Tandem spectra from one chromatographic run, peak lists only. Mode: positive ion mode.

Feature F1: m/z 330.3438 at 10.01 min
msms <- data.frame(mz_values = c(105.035, 106.085, 149.060, 268.300, 312.325, 313.324),
  intensity_values = c(38.3, 13.4, 100.0, 6.5, 75.0, 16.3))

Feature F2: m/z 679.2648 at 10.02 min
msms <- data.frame(mz_values = c(102.069, 143.090, 193.085, 209.098, 212.097, 222.105, 277.031, 323.107, 336.903, 337.105, 338.112, 365.135, 366.139, 367.142, 367.222, 373.151, 562.959, 622.025),
  intensity_values = c(7.6, 8.2, 6.4, 5.8, 6.2, 7.4, 6.7, 7.8, 6.1, 68.4, 13.9, 100.0, 27.0, 5.9, 6.9, 6.6, 6.6, 9.2))

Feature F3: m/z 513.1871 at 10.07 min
msms <- data.frame(mz_values = c(118.074, 158.025, 167.034, 173.078, 209.083, 211.074, 233.075, 267.119, 275.086, 285.180, 294.080, 299.182, 314.015, 321.089, 361.151, 414.234, 478.330, 510.223),
  intensity_values = c(43.3, 57.7, 50.5, 77.3, 64.4, 45.3, 82.5, 43.8, 47.9, 45.9, 46.9, 74.7, 43.3, 100.0, 43.8, 44.8, 46.4, 43.8))

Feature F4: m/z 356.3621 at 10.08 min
msms <- data.frame(mz_values = c(102.098, 106.085, 113.058, 125.028, 135.079, 141.072, 145.038, 145.897, 149.068, 163.073, 173.059, 203.112, 213.052, 291.226, 297.148, 312.318, 315.086, 338.341),
  intensity_values = c(20.1, 37.9, 19.2, 15.8, 15.6, 19.9, 14.2, 17.2, 16.5, 15.6, 14.9, 15.8, 16.8, 14.6, 19.4, 29.2, 17.8, 100.0))

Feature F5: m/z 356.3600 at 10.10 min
msms <- data.frame(mz_values = c(135.065, 145.102, 149.057, 151.021, 154.138, 177.139, 195.049, 200.001, 249.161, 257.146, 258.902, 296.309, 300.157, 337.241, 338.309, 338.348, 339.339, 354.196),
  intensity_values = c(24.1, 23.8, 39.6, 30.0, 26.2, 34.5, 30.0, 29.7, 25.6, 33.9, 26.2, 39.9, 25.3, 29.2, 29.7, 62.5, 100.0, 25.9))

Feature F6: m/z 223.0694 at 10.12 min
msms <- data.frame(mz_values = c(119.002, 149.983, 165.077, 165.946, 169.017, 169.035, 171.008, 178.983, 191.001, 191.027, 191.060, 196.970, 200.974, 207.033, 208.029, 209.010, 211.014, 212.971),
  intensity_values = c(15.5, 11.1, 14.9, 9.3, 10.1, 14.4, 9.5, 10.4, 65.3, 12.2, 14.8, 27.1, 14.4, 73.9, 21.1, 100.0, 10.9, 9.5))

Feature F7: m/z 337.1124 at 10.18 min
msms <- data.frame(mz_values = c(121.100, 141.077, 163.080, 175.031, 178.092, 180.072, 191.020, 191.111, 214.061, 216.057, 217.049, 221.085, 221.134, 230.022, 247.007, 319.227, 321.151, 335.218),
  intensity_values = c(81.0, 91.3, 55.6, 93.7, 62.7, 60.3, 73.0, 63.5, 71.5, 71.5, 63.5, 72.2, 81.7, 57.9, 61.1, 55.6, 55.6, 100.0))

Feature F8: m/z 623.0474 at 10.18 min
msms <- data.frame(mz_values = c(125.992, 248.982, 289.943, 331.954, 333.947, 351.956, 353.957, 393.971, 413.973, 415.971, 455.988, 457.980, 475.996, 477.989, 540.007, 541.007, 558.019, 559.020),
  intensity_values = c(5.9, 4.8, 8.0, 12.1, 5.0, 6.1, 7.1, 22.7, 13.0, 10.8, 20.3, 7.9, 22.2, 40.2, 100.0, 13.3, 33.6, 5.9))

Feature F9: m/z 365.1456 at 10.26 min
msms <- data.frame(mz_values = c(99.053, 164.073, 179.100, 197.041, 217.130, 237.081, 240.102, 243.097, 299.045, 305.159, 310.365, 316.811, 322.194, 322.317, 323.050, 327.251, 333.866, 363.190),
  intensity_values = c(67.4, 63.7, 65.2, 49.6, 67.4, 58.5, 80.7, 100.0, 65.9, 71.8, 68.9, 49.6, 61.5, 63.7, 60.7, 86.7, 52.6, 51.8))

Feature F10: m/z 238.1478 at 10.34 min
msms <- data.frame(mz_values = c(107.072, 109.062, 109.098, 119.088, 136.112, 137.114, 148.078, 150.130, 162.088, 178.122, 179.127),
  intensity_values = c(4.0, 6.9, 4.7, 5.0, 31.3, 4.6, 14.2, 6.0, 6.5, 100.0, 16.3))

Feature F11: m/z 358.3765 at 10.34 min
msms <- data.frame(mz_values = c(102.091, 105.031, 105.052, 106.035, 133.073, 145.030, 147.003, 149.057, 163.007, 163.076, 177.010, 217.012, 249.083, 299.140, 323.223, 340.307, 340.359, 341.358),
  intensity_values = c(9.8, 64.8, 9.4, 9.7, 10.1, 12.4, 10.1, 9.6, 8.9, 100.0, 10.2, 10.3, 9.7, 9.7, 14.4, 10.0, 42.9, 51.1))

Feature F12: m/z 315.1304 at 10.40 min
msms <- data.frame(mz_values = c(95.051, 95.088, 105.036, 106.037, 110.060, 135.112, 137.993, 149.060, 150.067, 151.065, 160.116, 215.105, 215.148, 226.054, 258.197, 263.139, 279.235, 296.330),
  intensity_values = c(15.5, 8.7, 20.3, 17.6, 7.5, 6.2, 6.5, 100.0, 15.6, 9.1, 7.3, 6.6, 9.0, 6.2, 7.4, 7.7, 8.5, 7.5))

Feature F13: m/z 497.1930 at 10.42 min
msms <- data.frame(mz_values = c(153.995, 157.082, 161.131, 165.046, 184.069, 201.076, 233.080, 251.031, 271.080, 277.071, 290.014, 317.212, 377.232, 381.094, 382.105, 437.260, 481.262, 495.289),
  intensity_values = c(13.7, 25.3, 12.9, 15.4, 17.1, 14.0, 100.0, 11.6, 14.3, 21.2, 12.9, 13.7, 23.2, 77.1, 17.7, 13.9, 12.1, 27.8))

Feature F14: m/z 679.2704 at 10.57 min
msms <- data.frame(mz_values = c(125.101, 171.112, 205.137, 253.110, 311.296, 337.106, 338.108, 339.108, 365.075, 365.138, 365.234, 366.139, 437.201, 459.199, 550.303, 599.033, 659.351, 676.414),
  intensity_values = c(7.8, 5.4, 4.7, 4.6, 7.3, 76.0, 8.6, 6.2, 6.2, 100.0, 9.3, 20.4, 5.7, 5.0, 11.0, 4.7, 7.6, 7.6))

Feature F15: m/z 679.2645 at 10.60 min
msms <- data.frame(mz_values = c(99.045, 99.079, 205.018, 263.167, 289.174, 321.250, 335.216, 337.104, 338.116, 359.222, 364.260, 365.136, 366.138, 367.146, 367.231, 381.198, 604.258, 677.312),
  intensity_values = c(4.9, 4.5, 4.6, 5.0, 4.7, 4.9, 6.3, 55.5, 8.4, 4.5, 5.4, 100.0, 19.9, 5.2, 4.5, 6.0, 4.6, 6.8))

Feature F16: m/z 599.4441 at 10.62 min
msms <- data.frame(mz_values = c(98.985, 122.915, 135.115, 136.065, 142.938, 154.829, 157.083, 181.085, 265.100, 271.172, 289.140, 331.181, 337.112, 337.230, 357.207, 467.313, 597.323, 597.371),
  intensity_values = c(44.1, 49.8, 77.1, 47.2, 41.1, 42.0, 46.3, 40.7, 54.5, 45.0, 47.6, 42.0, 100.0, 42.0, 41.6, 44.6, 53.7, 85.7))

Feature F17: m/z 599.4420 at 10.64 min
msms <- data.frame(mz_values = c(159.124, 176.985, 204.056, 215.143, 225.132, 231.160, 239.203, 267.214, 269.132, 299.053, 310.065, 313.153, 337.109, 398.884, 435.118, 447.288, 597.333, 597.692),
  intensity_values = c(30.2, 24.2, 25.5, 23.6, 22.3, 22.1, 30.2, 25.5, 26.3, 27.8, 22.8, 24.2, 100.0, 26.0, 22.1, 22.1, 47.8, 26.3))

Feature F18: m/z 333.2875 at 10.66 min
msms <- data.frame(mz_values = c(105.033, 149.059, 149.101, 150.068, 225.040, 226.046, 299.062, 331.215),
  intensity_values = c(24.0, 100.0, 4.1, 8.1, 16.6, 5.9, 7.0, 9.9))

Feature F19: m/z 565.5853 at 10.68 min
msms <- data.frame(mz_values = c(99.045, 123.046, 149.060, 150.064, 251.030, 281.293, 282.282, 283.280, 299.313, 309.321, 310.309, 311.312, 337.106, 365.139, 377.135, 511.153, 562.334, 563.344),
  intensity_values = c(24.6, 17.3, 65.1, 18.3, 18.3, 25.0, 100.0, 27.1, 18.2, 19.0, 99.0, 18.0, 43.3, 18.4, 21.4, 15.9, 31.0, 24.2))

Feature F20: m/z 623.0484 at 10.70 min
msms <- data.frame(mz_values = c(269.938, 289.944, 292.925, 331.955, 351.960, 391.973, 393.970, 395.961, 413.976, 415.972, 455.989, 475.993, 476.990, 477.989, 478.983, 540.006, 541.010, 558.017),
  intensity_values = c(4.7, 8.8, 5.7, 7.4, 6.3, 6.2, 16.9, 5.7, 12.9, 13.6, 18.3, 20.1, 5.1, 30.6, 7.5, 100.0, 13.2, 30.6))

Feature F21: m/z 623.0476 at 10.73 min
msms <- data.frame(mz_values = c(289.943, 331.951, 333.946, 337.105, 351.961, 391.973, 393.969, 413.977, 415.973, 455.989, 457.988, 475.996, 477.989, 478.992, 540.007, 541.011, 558.016, 559.019),
  intensity_values = c(7.6, 10.2, 6.1, 4.9, 9.6, 5.7, 21.4, 12.1, 15.6, 26.6, 5.7, 28.7, 40.5, 6.2, 100.0, 11.1, 26.4, 5.2))

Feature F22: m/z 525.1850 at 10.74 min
msms <- data.frame(mz_values = c(107.054, 109.030, 111.069, 131.088, 137.053, 219.007, 249.137, 251.045, 281.215, 285.208, 343.214, 350.196, 405.262, 406.245, 464.003, 465.280, 506.502, 523.331),
  intensity_values = c(44.0, 53.7, 44.9, 37.0, 48.6, 41.2, 40.3, 42.1, 38.9, 45.4, 73.6, 44.0, 73.2, 52.8, 38.4, 100.0, 44.5, 58.8))

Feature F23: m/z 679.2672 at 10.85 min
msms <- data.frame(mz_values = c(337.106, 338.113, 365.138, 366.140),
  intensity_values = c(60.4, 7.2, 100.0, 19.9))

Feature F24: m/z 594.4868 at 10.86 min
msms <- data.frame(mz_values = c(119.083, 135.121, 147.114, 149.059, 149.131, 161.130, 175.149, 189.170, 203.182, 215.181, 247.237, 279.168, 287.273, 302.296, 337.104, 338.107, 397.383, 398.389),
  intensity_values = c(10.8, 7.9, 14.4, 7.7, 12.4, 38.9, 11.5, 8.1, 13.9, 12.3, 8.6, 10.4, 11.0, 8.2, 100.0, 11.0, 81.2, 18.3))

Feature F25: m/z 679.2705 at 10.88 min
msms <- data.frame(mz_values = c(337.106, 338.109, 365.138, 366.140, 367.141),
  intensity_values = c(36.4, 7.5, 100.0, 25.4, 6.9))

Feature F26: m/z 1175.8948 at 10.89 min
msms <- data.frame(mz_values = c(397.380, 398.384, 599.427, 600.431, 601.435),
  intensity_values = c(14.8, 10.5, 100.0, 43.9, 9.2))

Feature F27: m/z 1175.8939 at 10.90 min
msms <- data.frame(mz_values = c(397.382, 398.387, 599.425, 600.430, 601.435),
  intensity_values = c(16.9, 9.7, 100.0, 42.1, 7.2))

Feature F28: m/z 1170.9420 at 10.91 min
msms <- data.frame(mz_values = c(397.381, 398.385, 399.387, 599.426, 600.425),
  intensity_values = c(100.0, 34.7, 4.6, 49.5, 5.2))

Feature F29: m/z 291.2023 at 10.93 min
msms <- data.frame(mz_values = c(233.153, 234.153, 249.184, 250.184),
  intensity_values = c(12.3, 4.7, 100.0, 12.4))

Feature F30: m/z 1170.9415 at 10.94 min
msms <- data.frame(mz_values = c(397.381, 398.384, 599.425, 600.426),
  intensity_values = c(100.0, 39.8, 54.7, 6.6))

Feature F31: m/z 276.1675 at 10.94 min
msms <- data.frame(mz_values = c(106.964, 108.095, 131.069, 137.075, 146.059, 147.044, 151.943, 175.109, 200.106, 201.109, 203.128, 203.177, 204.132, 220.108, 246.106, 260.128, 261.141, 262.145),
  intensity_values = c(15.8, 18.3, 15.4, 19.4, 44.9, 100.0, 17.9, 20.7, 17.9, 21.7, 32.7, 17.1, 16.5, 15.4, 27.4, 96.0, 33.3, 25.5))

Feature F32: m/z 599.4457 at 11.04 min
msms <- data.frame(mz_values = c(146.051, 149.058, 193.081, 209.129, 233.150, 283.151, 284.116, 331.183, 337.109, 338.110, 377.126, 387.132, 399.397, 407.099, 413.256, 475.203, 500.195, 597.234),
  intensity_values = c(12.9, 16.5, 15.5, 15.9, 19.2, 14.4, 12.7, 29.9, 22.3, 14.5, 32.8, 11.5, 23.2, 12.0, 13.7, 27.8, 12.0, 100.0))

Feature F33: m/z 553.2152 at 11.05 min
msms <- data.frame(mz_values = c(121.064, 149.061, 154.122, 207.133, 217.161, 266.999, 333.095, 335.106, 337.117, 354.215, 431.168, 432.176, 433.291, 434.286, 493.326, 494.323, 551.314, 551.630),
  intensity_values = c(10.1, 47.4, 11.0, 11.2, 11.4, 12.1, 100.0, 11.7, 15.1, 10.2, 72.2, 21.6, 12.1, 10.2, 27.9, 22.2, 12.4, 12.9))

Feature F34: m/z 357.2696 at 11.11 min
msms <- data.frame(mz_values = c(105.017, 105.032, 107.085, 122.073, 125.100, 149.058, 150.064, 151.083, 163.076, 176.967, 205.157, 212.090, 229.038, 263.218, 287.266, 310.165, 337.102, 342.180),
  intensity_values = c(18.1, 46.0, 14.4, 17.2, 17.0, 81.3, 29.2, 14.8, 100.0, 28.3, 15.4, 17.7, 24.9, 17.5, 14.4, 14.8, 17.0, 14.2))

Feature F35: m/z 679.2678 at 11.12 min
msms <- data.frame(mz_values = c(337.104, 338.109, 365.136, 366.139),
  intensity_values = c(100.0, 19.5, 64.1, 14.6))

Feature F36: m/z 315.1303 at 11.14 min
msms <- data.frame(mz_values = c(95.053, 105.035, 105.090, 106.036, 139.115, 143.084, 149.059, 150.061, 151.068, 172.074, 187.110, 191.117, 199.110, 201.129, 258.109, 261.072, 279.232, 313.232),
  intensity_values = c(9.7, 49.4, 5.6, 10.6, 4.7, 6.6, 100.0, 5.4, 5.4, 4.9, 20.6, 4.8, 7.6, 5.2, 5.8, 4.7, 7.6, 62.2))

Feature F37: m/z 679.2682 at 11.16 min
msms <- data.frame(mz_values = c(337.104, 338.108, 365.136, 366.140),
  intensity_values = c(100.0, 17.3, 79.9, 16.3))

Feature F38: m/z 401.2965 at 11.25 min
msms <- data.frame(mz_values = c(105.032, 106.032, 163.075, 163.150, 164.078),
  intensity_values = c(61.4, 4.6, 100.0, 4.0, 8.6))

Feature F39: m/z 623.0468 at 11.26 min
msms <- data.frame(mz_values = c(163.077, 269.938, 331.952, 333.951, 351.962, 353.955, 365.136, 391.977, 393.977, 413.975, 415.969, 455.991, 457.982, 475.997, 477.988, 540.007, 541.006, 558.016),
  intensity_values = c(5.3, 6.1, 9.6, 4.9, 7.9, 6.1, 10.0, 6.1, 21.9, 8.1, 12.0, 16.9, 9.4, 16.2, 41.8, 100.0, 9.3, 31.5))

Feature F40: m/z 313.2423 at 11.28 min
msms <- data.frame(mz_values = c(95.047, 105.032, 109.071, 149.059, 149.094, 150.059, 199.144, 223.191, 249.151, 270.151, 282.201, 293.032),
  intensity_values = c(11.1, 38.5, 8.6, 100.0, 9.5, 9.7, 8.5, 8.4, 9.8, 11.9, 11.3, 8.0))

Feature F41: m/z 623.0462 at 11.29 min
msms <- data.frame(mz_values = c(163.075, 331.956, 333.948, 351.959, 353.961, 365.136, 373.964, 391.982, 393.971, 413.977, 414.969, 415.973, 455.987, 475.994, 477.991, 540.007, 541.012, 558.015),
  intensity_values = c(7.2, 9.7, 6.0, 7.1, 8.1, 7.7, 5.5, 5.6, 30.7, 17.1, 5.1, 19.9, 25.4, 24.4, 41.0, 100.0, 17.4, 31.9))

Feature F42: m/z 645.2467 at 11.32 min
msms <- data.frame(mz_values = c(158.973, 163.077, 277.104, 278.107, 331.216, 365.135, 366.142, 377.253, 425.121, 426.128, 523.197, 524.198, 643.454),
  intensity_values = c(5.4, 6.6, 41.5, 6.2, 4.2, 100.0, 17.6, 5.7, 40.6, 8.2, 18.1, 8.0, 6.8))

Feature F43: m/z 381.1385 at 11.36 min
msms <- data.frame(mz_values = c(109.105, 112.080, 113.108, 165.082, 177.086, 182.115, 207.098, 234.111, 235.111, 236.112, 263.129, 265.161, 280.171, 284.878, 291.171, 292.172, 319.224, 336.221),
  intensity_values = c(32.7, 25.3, 29.5, 23.0, 21.8, 28.5, 27.5, 68.5, 23.2, 24.3, 21.8, 24.3, 22.5, 22.5, 83.3, 26.8, 25.3, 100.0))

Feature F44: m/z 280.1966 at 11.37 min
msms <- data.frame(mz_values = c(149.022, 150.025, 150.095, 195.086, 224.127, 225.127),
  intensity_values = c(100.0, 15.3, 4.5, 7.9, 57.3, 4.2))

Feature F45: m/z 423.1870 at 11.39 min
msms <- data.frame(mz_values = c(95.047, 125.097, 135.089, 147.117, 149.062, 179.065, 189.017, 189.158, 240.094, 252.123, 287.120, 295.189, 301.138, 302.149, 365.162, 383.210, 408.293, 421.191),
  intensity_values = c(17.9, 16.2, 16.0, 22.1, 15.8, 23.1, 17.9, 15.5, 19.3, 19.8, 16.8, 21.2, 100.0, 46.0, 17.9, 19.1, 15.8, 22.5))

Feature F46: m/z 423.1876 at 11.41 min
msms <- data.frame(mz_values = c(105.029, 109.104, 123.079, 137.127, 143.066, 148.119, 151.107, 157.104, 166.086, 172.013, 179.111, 301.141, 333.134, 365.123, 366.143, 407.301, 408.282, 421.237),
  intensity_values = c(7.2, 7.4, 6.0, 6.5, 5.7, 6.4, 7.8, 6.2, 5.8, 6.2, 6.2, 100.0, 9.6, 8.7, 8.6, 8.2, 5.9, 10.7))

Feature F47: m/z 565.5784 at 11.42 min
msms <- data.frame(mz_values = c(163.072, 281.296, 282.279, 283.286, 299.304, 300.302, 309.326, 310.310, 311.313, 312.318, 327.337, 387.255),
  intensity_values = c(4.3, 18.1, 100.0, 24.9, 10.8, 4.6, 12.7, 98.4, 24.5, 5.5, 19.1, 4.6))

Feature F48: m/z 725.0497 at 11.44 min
msms <- data.frame(mz_values = c(115.112, 157.121, 173.153, 174.157, 185.130, 191.156, 231.194, 233.174, 289.242, 337.103, 365.134, 366.139, 369.263, 381.128, 665.377, 722.489, 723.390, 723.490),
  intensity_values = c(45.6, 12.7, 100.0, 16.5, 16.3, 12.1, 25.9, 16.4, 16.5, 73.4, 16.6, 14.6, 17.2, 15.2, 18.5, 16.4, 29.7, 12.7))

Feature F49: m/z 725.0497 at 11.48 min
msms <- data.frame(mz_values = c(115.111, 133.086, 173.154, 174.163, 175.133, 185.135, 214.158, 231.195, 233.173, 291.237, 337.103, 365.144, 381.259, 429.280, 665.354, 665.399, 722.520, 723.388),
  intensity_values = c(44.9, 21.3, 100.0, 16.9, 49.3, 27.6, 19.3, 46.3, 32.0, 14.9, 21.7, 18.6, 17.0, 17.6, 15.0, 15.3, 26.2, 17.3))

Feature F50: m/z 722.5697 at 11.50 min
msms <- data.frame(mz_values = c(115.112, 117.090, 157.120, 173.153, 174.159, 175.130, 203.164, 231.197, 233.172, 249.204, 289.248, 337.104, 365.136, 366.142, 705.478, 719.486, 720.388, 720.493),
  intensity_values = c(40.3, 26.3, 14.1, 100.0, 17.8, 20.1, 13.6, 66.4, 41.0, 19.1, 15.8, 17.8, 26.1, 18.8, 19.0, 16.2, 52.1, 44.7))

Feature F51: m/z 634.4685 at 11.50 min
msms <- data.frame(mz_values = c(109.098, 121.067, 133.091, 147.078, 165.093, 193.117, 247.207, 248.208, 253.132, 255.237, 291.235, 317.243, 319.222, 319.260, 337.106, 338.113, 365.140, 634.463),
  intensity_values = c(6.7, 8.6, 9.4, 10.1, 7.1, 12.5, 12.6, 6.3, 6.7, 6.6, 32.6, 6.8, 33.5, 7.2, 100.0, 10.2, 13.7, 8.8))

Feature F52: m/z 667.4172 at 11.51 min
msms <- data.frame(mz_values = c(163.076, 177.162, 247.207, 255.054, 323.214, 337.106, 365.137, 427.316, 487.336, 488.355, 545.350, 547.357, 548.358, 607.389, 608.404, 648.496, 665.292, 665.385),
  intensity_values = c(17.0, 16.0, 16.4, 15.0, 18.6, 49.9, 60.0, 18.7, 43.2, 20.2, 20.2, 60.2, 25.1, 51.8, 19.5, 19.2, 18.6, 100.0))

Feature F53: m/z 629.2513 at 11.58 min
msms <- data.frame(mz_values = c(105.034, 163.075, 164.079, 189.018, 261.109, 262.113, 287.088, 345.209, 355.071, 365.143, 409.127, 410.127, 449.159, 507.198, 508.200, 627.294),
  intensity_values = c(7.4, 5.9, 5.2, 6.3, 100.0, 8.5, 7.8, 5.5, 4.7, 4.8, 64.8, 12.1, 4.4, 30.1, 12.4, 4.9))

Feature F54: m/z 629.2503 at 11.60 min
msms <- data.frame(mz_values = c(105.034, 164.077, 261.109, 262.113, 287.086, 299.060, 337.108, 385.158, 409.126, 410.129, 507.198, 508.202),
  intensity_values = c(7.5, 5.2, 100.0, 22.0, 4.7, 5.4, 7.4, 6.0, 91.5, 22.9, 33.6, 16.5))

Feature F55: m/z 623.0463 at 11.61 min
msms <- data.frame(mz_values = c(105.034, 163.075, 269.936, 289.943, 331.952, 337.107, 351.960, 353.953, 393.971, 413.978, 415.973, 455.985, 457.982, 475.995, 477.988, 540.006, 541.010, 558.018),
  intensity_values = c(6.5, 36.0, 6.0, 7.4, 7.8, 7.1, 16.3, 11.1, 22.9, 9.4, 22.4, 20.3, 6.0, 21.4, 39.0, 100.0, 17.8, 31.8))

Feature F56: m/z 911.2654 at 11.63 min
msms <- data.frame(mz_values = c(103.076, 147.102, 361.177, 554.008, 554.999, 556.004, 686.075, 894.225, 908.489, 909.424, 909.525, 911.252),
  intensity_values = c(4.3, 7.0, 4.8, 100.0, 12.7, 5.7, 5.8, 4.4, 4.5, 5.9, 4.1, 21.2))

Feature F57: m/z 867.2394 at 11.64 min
msms <- data.frame(mz_values = c(147.101, 173.156, 554.007, 555.011, 555.994, 642.056, 686.084, 807.487, 808.480, 865.499),
  intensity_values = c(5.3, 6.0, 100.0, 15.0, 4.1, 6.6, 6.8, 8.1, 11.3, 19.9))

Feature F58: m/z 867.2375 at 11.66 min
msms <- data.frame(mz_values = c(97.066, 103.077, 109.105, 147.101, 173.150, 291.214, 425.381, 554.006, 555.013, 556.003, 686.086, 747.462, 805.472, 807.477, 808.497, 810.601, 850.186, 865.499),
  intensity_values = c(6.0, 11.5, 6.0, 8.3, 8.3, 6.5, 7.3, 100.0, 15.0, 7.1, 9.0, 12.4, 12.4, 32.2, 10.3, 9.6, 10.8, 36.7))

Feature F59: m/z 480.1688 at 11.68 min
msms <- data.frame(mz_values = c(207.030, 208.030, 223.062, 225.045, 226.044, 227.025, 281.050, 285.005, 285.025, 294.157, 298.079, 299.063, 300.062, 301.064, 355.074, 432.210, 434.197, 477.258),
  intensity_values = c(7.9, 8.7, 53.6, 100.0, 10.0, 15.6, 17.8, 5.7, 8.0, 7.0, 6.1, 65.1, 21.3, 15.4, 16.4, 5.7, 9.6, 6.6))

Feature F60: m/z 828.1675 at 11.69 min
msms <- data.frame(mz_values = c(129.092, 137.059, 156.079, 169.085, 185.086, 257.134, 323.273, 330.193, 337.105, 427.271, 464.332, 554.010, 709.505, 823.451, 825.511, 825.596, 826.477, 826.596),
  intensity_values = c(29.0, 32.8, 31.4, 33.4, 29.0, 37.5, 28.7, 61.3, 27.9, 27.9, 29.9, 74.2, 32.5, 29.3, 41.3, 31.4, 29.6, 100.0))

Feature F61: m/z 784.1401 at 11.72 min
msms <- data.frame(mz_values = c(135.119, 185.079, 229.107, 286.157, 305.244, 439.266, 554.015, 601.400, 661.392, 661.425, 662.438, 721.452, 722.436, 722.464, 727.502, 781.469, 781.602, 782.474),
  intensity_values = c(8.4, 13.1, 13.2, 21.4, 10.2, 8.8, 11.9, 14.5, 8.2, 10.9, 12.1, 26.0, 8.9, 10.3, 11.5, 100.0, 8.1, 92.0))

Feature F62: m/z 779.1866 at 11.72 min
msms <- data.frame(mz_values = c(105.073, 147.113, 155.038, 189.122, 221.142, 337.106, 355.067, 365.142, 399.364, 459.278, 554.006, 601.399, 659.399, 661.410, 719.452, 721.451, 777.427, 777.538),
  intensity_values = c(11.9, 10.2, 10.5, 12.6, 9.2, 13.6, 10.8, 10.7, 19.7, 9.6, 90.1, 13.0, 8.8, 10.1, 14.2, 65.9, 9.2, 100.0))

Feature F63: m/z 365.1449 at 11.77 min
msms <- data.frame(mz_values = c(115.074, 149.071, 150.031, 163.084, 169.089, 233.115, 243.109, 259.175, 276.171, 278.102, 305.135, 306.098, 307.179, 309.156, 321.205, 324.358, 349.170, 363.250),
  intensity_values = c(54.2, 51.2, 60.2, 72.9, 60.2, 56.6, 54.2, 66.9, 61.5, 65.7, 100.0, 56.6, 54.2, 51.2, 57.2, 68.1, 56.0, 56.6))

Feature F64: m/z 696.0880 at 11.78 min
msms <- data.frame(mz_values = c(135.114, 141.049, 198.112, 262.254, 263.253, 280.260, 281.270, 309.278, 337.099, 455.358, 515.374, 575.385, 633.399, 635.413, 636.421, 693.419, 693.474, 694.431),
  intensity_values = c(27.8, 60.9, 81.4, 100.0, 39.2, 28.0, 31.7, 29.7, 52.0, 35.5, 72.3, 86.2, 30.9, 80.6, 71.9, 68.9, 49.6, 41.9))

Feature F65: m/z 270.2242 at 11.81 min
msms <- data.frame(mz_values = c(97.102, 123.046, 140.110, 165.128, 167.114, 168.102, 169.085, 189.161, 196.134, 197.086, 207.152, 209.127, 213.138, 225.159, 226.148, 227.168, 230.140, 270.222),
  intensity_values = c(9.5, 7.4, 19.0, 8.7, 11.0, 21.5, 7.2, 7.2, 7.1, 9.0, 40.8, 8.1, 8.6, 100.0, 21.4, 7.7, 7.3, 9.1))

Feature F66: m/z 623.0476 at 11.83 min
msms <- data.frame(mz_values = c(125.994, 269.936, 289.945, 331.950, 337.106, 351.957, 393.970, 395.967, 413.978, 415.974, 455.988, 457.987, 475.989, 477.992, 540.005, 541.012, 558.015, 621.362),
  intensity_values = c(5.5, 4.7, 6.1, 16.1, 5.5, 5.1, 22.1, 5.0, 12.0, 13.3, 15.8, 7.7, 13.3, 27.8, 100.0, 10.3, 34.3, 7.6))

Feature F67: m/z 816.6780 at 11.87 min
msms <- data.frame(mz_values = c(133.098, 229.047, 245.227, 262.253, 263.233, 263.254, 280.265, 281.265, 298.273, 356.353, 357.353, 618.574, 619.588, 636.590, 637.595, 654.598, 655.603, 814.582),
  intensity_values = c(7.7, 6.8, 10.1, 24.1, 9.0, 9.4, 28.1, 10.6, 8.5, 7.6, 9.4, 19.8, 13.0, 100.0, 40.3, 36.2, 20.3, 6.9))

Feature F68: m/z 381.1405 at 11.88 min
msms <- data.frame(mz_values = c(113.075, 126.089, 153.072, 167.062, 222.093, 225.160, 232.074, 234.115, 236.140, 250.087, 263.141, 265.167, 266.159, 291.165, 306.218, 308.230, 336.225, 343.217),
  intensity_values = c(22.8, 27.0, 19.9, 26.0, 16.5, 29.6, 57.0, 24.1, 24.5, 32.0, 43.4, 23.3, 15.8, 100.0, 21.8, 22.3, 94.3, 16.5))

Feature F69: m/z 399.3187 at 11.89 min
msms <- data.frame(mz_values = c(121.099, 177.122, 183.111, 223.204, 251.090, 251.135, 261.116, 281.098, 291.174, 305.728, 336.225, 337.228, 343.219, 353.146, 378.295, 380.186, 396.250, 397.276),
  intensity_values = c(30.3, 43.2, 25.8, 22.6, 23.6, 29.0, 29.7, 24.8, 24.2, 23.6, 43.9, 22.6, 24.2, 26.1, 28.7, 36.1, 28.4, 100.0))

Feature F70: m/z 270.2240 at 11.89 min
msms <- data.frame(mz_values = c(95.050, 98.060, 103.121, 112.060, 112.074, 140.104, 141.092, 161.085, 167.114, 168.101, 169.084, 207.149, 225.128, 225.159, 226.144, 226.164, 226.250, 231.121),
  intensity_values = c(5.8, 10.0, 6.3, 7.7, 8.9, 11.7, 9.5, 6.3, 15.5, 16.1, 24.5, 18.4, 10.1, 100.0, 18.1, 20.0, 5.5, 6.1))

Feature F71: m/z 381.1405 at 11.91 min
msms <- data.frame(mz_values = c(109.100, 126.091, 133.087, 165.091, 178.085, 180.098, 206.114, 225.158, 232.082, 234.077, 234.114, 279.170, 291.173, 292.173, 321.129, 336.226, 337.224, 343.209),
  intensity_values = c(23.6, 76.0, 46.0, 21.8, 29.8, 28.1, 32.7, 77.0, 22.8, 22.0, 79.4, 50.3, 57.9, 37.4, 27.3, 100.0, 32.7, 23.2))

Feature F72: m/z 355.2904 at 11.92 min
msms <- data.frame(mz_values = c(141.129, 164.998, 169.059, 181.032, 188.086, 203.183, 209.120, 227.022, 249.163, 265.144, 293.181, 294.210, 295.159, 313.212),
  intensity_values = c(44.0, 38.7, 61.3, 46.6, 36.6, 47.6, 37.7, 42.9, 37.2, 45.0, 36.6, 37.2, 46.6, 100.0))

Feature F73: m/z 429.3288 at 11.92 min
msms <- data.frame(mz_values = c(109.102, 111.093, 112.076, 128.069, 137.070, 173.089, 182.122, 195.097, 221.165, 259.202, 298.166, 357.107, 381.284, 382.222, 386.166, 387.199, 426.333, 427.298),
  intensity_values = c(47.8, 51.2, 47.3, 100.0, 64.7, 59.7, 84.6, 55.7, 50.3, 53.2, 97.5, 54.7, 70.6, 95.0, 52.7, 64.2, 54.2, 81.6))

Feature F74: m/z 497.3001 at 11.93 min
msms <- data.frame(mz_values = c(148.112, 150.131, 173.079, 181.083, 181.121, 206.119, 208.131, 227.012, 228.018, 229.020, 236.124, 251.124, 254.115, 254.139, 282.270, 289.172, 381.289, 495.351),
  intensity_values = c(18.6, 18.6, 21.6, 21.0, 76.6, 20.5, 41.3, 19.0, 24.9, 26.1, 38.7, 32.3, 19.0, 23.4, 20.3, 20.8, 19.9, 100.0))

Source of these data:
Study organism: Colostethus panamansis
Instrument: maXis
This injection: medium: R2A broth; setting: ventral skin; extract: ethyl acetate
Dataset: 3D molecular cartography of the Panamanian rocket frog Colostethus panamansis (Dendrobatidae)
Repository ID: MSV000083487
